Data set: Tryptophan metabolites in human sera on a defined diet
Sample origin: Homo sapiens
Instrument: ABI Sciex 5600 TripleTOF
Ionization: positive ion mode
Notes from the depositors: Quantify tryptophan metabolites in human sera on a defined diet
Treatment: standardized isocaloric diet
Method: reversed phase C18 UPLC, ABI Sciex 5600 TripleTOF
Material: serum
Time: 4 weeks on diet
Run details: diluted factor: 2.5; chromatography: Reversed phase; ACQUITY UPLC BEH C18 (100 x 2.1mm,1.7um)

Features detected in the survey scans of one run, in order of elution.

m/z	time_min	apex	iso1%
479.037	14.53	1.1e2	-
333.278	14.53	9.9e1	-
449.341	14.57	5.7e2	-
297.276	14.57	4.0e2	-
407.288	14.57	1.9e2	-
439.876	14.57	1.7e2	-
305.277	14.57	1.7e2	-
372.403	14.57	1.4e2	-
484.491	14.57	1.3e2	-
494.376	14.57	9.9e1	-
269.276	14.57	9.7e1	-
442.353	14.61	5.6e2	44
354.234	14.61	4.5e2	-
255.259	14.61	4.0e2	-
369.236	14.61	3.8e2	-
371.143	14.61	2.3e2	-
295.229	14.61	1.9e2	-
319.258	14.61	1.9e2	-
368.228	14.61	1.7e2	-
383.336	14.61	1.7e2	-
203.185	14.61	1.2e2	-
407.326	14.64	6.1e2	-
239.262	14.64	5.5e2	-
258.276	14.64	5.4e2	-
419.362	14.64	4.6e2	-
279.259	14.64	4.5e2	-
441.350	14.64	4.4e2	-
447.430	14.64	3.9e2	-
471.432	14.64	3.9e2	-
341.238	14.64	3.7e2	-
420.339	14.64	3.0e2	43
278.240	14.64	2.9e2	-
301.244	14.64	2.9e2	-
412.819	14.64	2.8e2	-
457.393	14.64	2.8e2	-
356.229	14.64	2.8e2	-
431.434	14.64	2.7e2	-
365.177	14.64	2.5e2	-
371.302	14.64	2.2e2	-
429.311	14.64	2.1e2	-
449.415	14.64	1.7e2	-
476.370	14.64	1.7e2	-
343.170	14.64	1.7e2	-
499.414	14.64	1.6e2	-
337.312	14.64	1.6e2	-
339.299	14.64	1.6e2	-
445.419	14.64	1.5e2	-
417.856	14.64	1.4e2	-
363.292	14.64	1.3e2	-
384.873	14.64	7.6e1	-
270.272	14.68	4.8e2	-
268.257	14.68	4.4e2	-
250.238	14.68	2.8e2	-
251.226	14.68	1.9e2	-
308.299	14.68	1.6e2	-
83.091	14.68	8.2e1	-
447.360	14.72	6.9e2	-
431.330	14.72	5.5e2	52
368.261	14.72	4.5e2	-
487.413	14.72	1.5e2	-
274.686	14.72	1.3e2	-
379.317	14.72	1.2e2	-
165.143	14.76	8.0e2	-
294.237	14.76	6.7e2	-
170.170	14.76	5.8e2	-
237.210	14.76	5.6e2	-
147.130	14.76	4.6e2	-
153.141	14.76	3.0e2	-
236.190	14.76	2.1e2	-
359.335	14.76	2.1e2	-
428.851	14.76	1.9e2	60
451.339	14.76	1.4e2	-
255.223	14.76	1.3e2	-
219.196	14.80	4.6e2	-
459.304	14.80	3.9e2	-
422.811	14.80	2.8e2	-
461.383	14.80	1.6e2	-
403.823	14.80	1.6e2	-
398.323	14.80	1.4e2	-
251.228	14.80	1.3e2	-
395.312	14.80	1.2e2	-
405.379	14.80	1.1e2	-
250.205	14.84	6.9e2	-
493.396	14.84	5.5e2	53
409.316	14.84	3.9e2	52
223.192	14.84	3.7e2	-
175.164	14.84	2.3e2	-
163.163	14.84	2.0e2	-
420.801	14.84	9.6e1	-
100.964	14.84	8.3e1	-
143.972	14.84	6.8e1	-
482.400	14.87	4.4e2	-
149.110	14.87	4.0e2	-
452.365	14.87	3.9e2	-
121.111	14.87	3.3e2	-
365.310	14.87	2.2e2	-
490.916	14.87	2.0e2	-
447.434	14.87	1.6e2	-
399.310	14.87	1.5e2	-
437.327	14.87	1.2e2	-
364.344	14.87	9.6e1	-
281.189	14.91	6.1e2	-
133.113	14.91	4.5e2	-
137.144	14.91	3.5e2	-
395.285	14.91	3.2e2	-
192.155	14.91	3.2e2	-
156.153	14.91	2.6e2	-
97.072	14.91	2.5e2	-
487.354	14.91	2.0e2	-
285.291	14.91	1.4e2	-
485.368	14.95	5.2e2	-
283.256	14.95	4.2e2	-
479.388	14.95	3.4e2	-
410.312	14.95	3.0e2	-
327.287	14.95	2.5e2	-
385.305	14.95	1.9e2	-
421.299	14.95	1.7e2	-
324.327	14.95	1.6e2	-
404.327	14.95	1.2e2	-
343.233	14.95	1.2e2	-
368.261	14.99	7.7e2	-
123.127	14.99	6.6e2	-
147.130	14.99	5.7e2	-
114.101	14.99	5.1e2	-
296.290	14.99	4.9e2	-
278.276	14.99	4.6e2	-
85.071	14.99	3.9e2	-
128.118	14.99	2.8e2	-
150.103	14.99	2.8e2	-
105.078	14.99	2.1e2	-
277.244	14.99	1.8e2	-
123.091	14.99	1.7e2	-
71.054	14.99	1.2e2	-
471.378	15.03	4.4e2	40
479.892	15.03	3.6e2	70
463.393	15.03	2.5e2	-
460.385	15.03	2.1e2	-
465.410	15.03	1.7e2	-
236.192	15.03	1.4e2	-
484.046	15.03	1.3e2	-
385.342	15.03	1.1e2	-
486.037	15.03	1.0e2	-
469.372	15.03	9.8e1	-
356.333	15.03	9.7e1	-
383.337	15.03	9.5e1	-
406.387	15.03	9.3e1	-
372.359	15.03	7.7e1	-
396.377	15.03	7.7e1	-
361.207	15.07	2.1e2	-
470.685	15.07	1.9e2	-
391.376	15.07	1.7e2	-
419.798	15.07	1.6e2	-
336.316	15.07	1.1e2	-
188.073	15.07	1.0e2	-
337.204	15.07	7.9e1	-
185.135	15.10	2.9e2	-
178.138	15.10	2.7e2	-
282.307	15.10	2.5e2	-
139.124	15.10	2.3e2	-
151.126	15.10	1.9e2	-
481.408	15.10	1.8e2	-
491.357	15.10	1.5e2	-
321.349	15.10	1.4e2	-
487.386	15.14	3.1e2	-
449.364	15.14	2.3e2	-
457.880	15.14	1.7e2	69
403.319	15.14	1.6e2	-
438.369	15.14	1.3e2	-
397.881	15.14	1.3e2	75
341.344	15.14	1.1e2	-
456.340	15.14	9.2e1	-
118.132	15.14	8.4e1	-
391.831	15.14	7.1e1	-
215.148	15.14	6.6e1	-
488.379	15.18	5.1e2	-
460.355	15.18	4.2e2	-
463.361	15.18	1.8e2	-
119.095	15.22	6.6e2	-
91.061	15.22	5.7e2	-
111.089	15.22	5.2e2	-
81.075	15.22	5.1e2	-
150.103	15.22	3.7e2	-
143.120	15.22	2.5e2	-
55.057	15.22	2.2e2	-
343.827	15.22	1.1e2	-
278.275	15.26	6.7e2	-
401.335	15.26	4.2e2	-
254.275	15.26	2.3e2	-
443.395	15.26	1.5e2	-
281.278	15.30	2.7e2	-
229.167	15.30	1.9e2	-
385.383	15.30	1.4e2	-
240.260	15.30	1.2e2	-
361.312	15.30	1.1e2	-
174.649	15.30	9.5e1	-
226.240	15.30	7.0e1	-
490.383	15.30	6.9e1	-
309.367	15.33	7.9e2	-
332.329	15.33	7.0e2	-
275.303	15.33	4.3e2	25
321.275	15.33	3.1e2	-
347.300	15.33	2.8e2	-
438.342	15.33	2.5e2	-
324.325	15.33	2.5e2	-
481.301	15.33	1.6e2	-
469.444	15.37	6.0e2	-
491.428	15.37	4.1e2	-
419.362	15.37	4.1e2	-
365.311	15.37	2.1e2	-
387.298	15.37	1.7e2	-
249.211	15.37	1.5e2	-
427.346	15.37	1.5e2	-
223.192	15.37	1.3e2	-
250.208	15.37	1.2e2	-
282.311	15.37	6.1e1	-
180.118	15.41	5.5e2	-
315.290	15.41	4.9e2	37
151.110	15.41	4.9e2	-
95.093	15.41	2.9e2	-
465.380	15.41	1.4e2	-
496.398	15.41	1.2e2	-
484.382	15.45	2.6e2	-
111.126	15.45	1.7e2	-
341.346	15.45	1.2e2	-
412.225	15.45	8.6e1	-
488.368	15.49	1.6e2	-
395.322	15.53	1.2e2	-
314.367	15.53	1.1e2	-
371.273	15.53	1.1e2	-
373.315	15.53	8.5e1	-
381.329	15.53	8.2e1	-
350.288	15.53	7.9e1	-
69.998	15.53	6.0e1	-
435.322	15.56	4.3e2	30
489.409	15.56	3.6e2	-
468.440	15.56	3.3e2	-
327.263	15.56	3.1e2	-
400.319	15.56	2.3e2	-
125.106	15.56	2.3e2	-
487.356	15.56	2.1e2	-
395.259	15.56	2.0e2	-
363.353	15.56	1.8e2	-
354.225	15.56	1.4e2	-
433.343	15.56	1.4e2	-
386.340	15.56	1.2e2	-
379.325	15.56	1.2e2	-
437.381	15.56	1.1e2	-
403.401	15.56	9.9e1	-
355.327	15.56	9.3e1	-
313.307	15.56	8.5e1	-
403.822	15.56	7.0e1	-
220.203	15.56	5.7e1	-
339.221	15.60	5.1e2	22
113.142	15.60	2.8e2	-
451.419	15.60	1.8e2	-
283.206	15.60	1.6e2	-
107.094	15.60	9.3e1	-
398.385	15.60	9.1e1	-
97.109	15.60	8.6e1	-
125.143	15.60	7.5e1	-
92.044	15.60	6.2e1	-
99.088	15.60	5.4e1	-
380.253	15.64	7.2e2	31
352.284	15.64	6.8e2	-
181.176	15.64	6.3e2	-
366.304	15.64	4.6e2	-
305.277	15.64	4.1e2	30
149.146	15.64	4.0e2	-
199.225	15.64	3.3e2	-
321.246	15.64	3.2e2	28
279.262	15.64	3.0e2	21
127.159	15.64	2.6e2	-
463.394	15.64	2.4e2	-
155.194	15.64	2.0e2	-
367.259	15.64	1.9e2	-
121.111	15.64	1.8e2	-
109.110	15.64	1.8e2	-
123.127	15.64	1.7e2	-
299.170	15.64	1.6e2	-
264.445	15.64	1.5e2	-
169.211	15.64	1.4e2	-
497.393	15.64	1.4e2	-
328.265	15.64	1.4e2	-
223.264	15.64	1.3e2	-
81.076	15.64	1.3e2	-
164.166	15.64	1.1e2	-
385.223	15.64	8.4e1	-
280.193	15.64	7.9e1	-
459.361	15.64	7.6e1	-
101.068	15.64	6.7e1	-
347.209	15.64	4.7e1	-
157.137	15.68	7.7e2	11
241.241	15.68	6.4e2	19
143.120	15.68	5.8e2	17
167.159	15.68	5.5e2	16
195.194	15.68	5.4e2	20
209.211	15.68	5.1e2	16
153.141	15.68	4.9e2	-
163.163	15.68	4.5e2	-
177.181	15.68	4.1e2	-
139.124	15.68	4.0e2	-
191.198	15.68	3.8e2	18
331.301	15.68	3.7e2	-
129.102	15.68	3.6e2	-
135.128	15.68	3.2e2	-
324.325	15.68	2.9e2	-
293.171	15.68	2.8e2	-
141.176	15.68	2.7e2	-
228.224	15.68	2.6e2	-
282.402	15.68	2.3e2	-
223.228	15.68	2.3e2	-
151.161	15.68	2.1e2	-
85.107	15.68	2.0e2	-
137.144	15.68	2.0e2	-
99.125	15.68	2.0e2	-
115.085	15.68	1.9e2	-
165.179	15.68	1.9e2	-
205.215	15.68	1.5e2	-
185.208	15.68	1.5e2	-
409.341	15.68	1.3e2	-
257.202	15.68	1.3e2	-
91.060	15.68	1.2e2	-
255.222	15.68	1.2e2	-
71.090	15.68	9.9e1	-
329.811	15.68	9.1e1	-
83.091	15.68	7.4e1	-
326.342	15.72	6.1e2	21
389.310	15.72	3.5e2	-
308.329	15.72	3.3e2	-
297.311	15.72	2.7e2	-
424.321	15.72	2.0e2	-
447.435	15.72	1.9e2	-
420.365	15.72	1.5e2	-
483.421	15.72	1.2e2	-
417.290	15.72	1.1e2	-
293.278	15.72	8.6e1	-
497.928	15.72	7.2e1	-
336.165	15.76	8.4e1	-
179.196	15.76	7.6e1	-
207.196	15.76	5.6e1	-
105.078	15.76	4.2e1	-
471.185	15.79	5.3e2	-
337.367	15.79	3.3e2	-
223.192	15.79	3.0e2	-
393.131	15.79	1.9e2	-
286.310	15.79	1.9e2	-
300.177	15.79	1.8e2	-
433.418	15.79	1.7e2	-
490.415	15.79	1.5e2	-
436.394	15.79	1.3e2	-
417.384	15.79	1.0e2	-
323.259	15.79	7.2e1	-
311.181	15.79	6.9e1	-
256.252	15.79	6.4e1	-
251.226	15.79	5.7e1	-
311.290	15.83	1.3e2	-
345.317	15.83	1.1e2	-
307.294	15.83	1.0e2	-
403.323	15.83	1.0e2	-
341.304	15.87	3.8e2	-
441.347	15.87	3.5e2	-
465.410	15.87	3.2e2	-
427.356	15.87	2.5e2	-
489.381	15.87	2.4e2	33
297.274	15.87	2.1e2	-
475.360	15.87	1.2e2	-
375.333	15.87	1.0e2	-
361.356	15.87	9.8e1	-
400.313	15.87	6.7e1	-
408.387	15.87	6.5e1	-
325.195	15.87	6.2e1	-
449.413	15.91	2.2e2	-
321.276	15.91	1.5e2	-
118.096	15.91	1.2e2	-
406.384	15.91	1.0e2	-
361.203	15.91	8.9e1	-
488.403	15.91	7.3e1	-
295.184	15.91	7.1e1	-
151.125	15.91	6.5e1	-
253.245	15.91	5.8e1	-
468.388	15.95	3.3e2	-
366.302	15.95	3.2e2	-
424.314	15.95	2.1e2	-
467.427	15.95	1.6e2	-
401.328	15.95	1.3e2	-
298.312	15.95	8.1e1	-
399.267	15.99	4.3e2	-
124.097	15.99	4.1e2	-
385.374	15.99	3.4e2	-
195.120	15.99	1.7e2	-
378.369	15.99	1.6e2	-
367.338	15.99	1.6e2	-
431.398	15.99	1.5e2	-
397.272	15.99	1.2e2	-
486.898	15.99	8.1e1	-
456.371	15.99	7.5e1	-
245.252	15.99	6.8e1	-
281.296	16.02	6.2e2	-
478.385	16.02	5.2e2	-
419.363	16.02	3.1e2	-
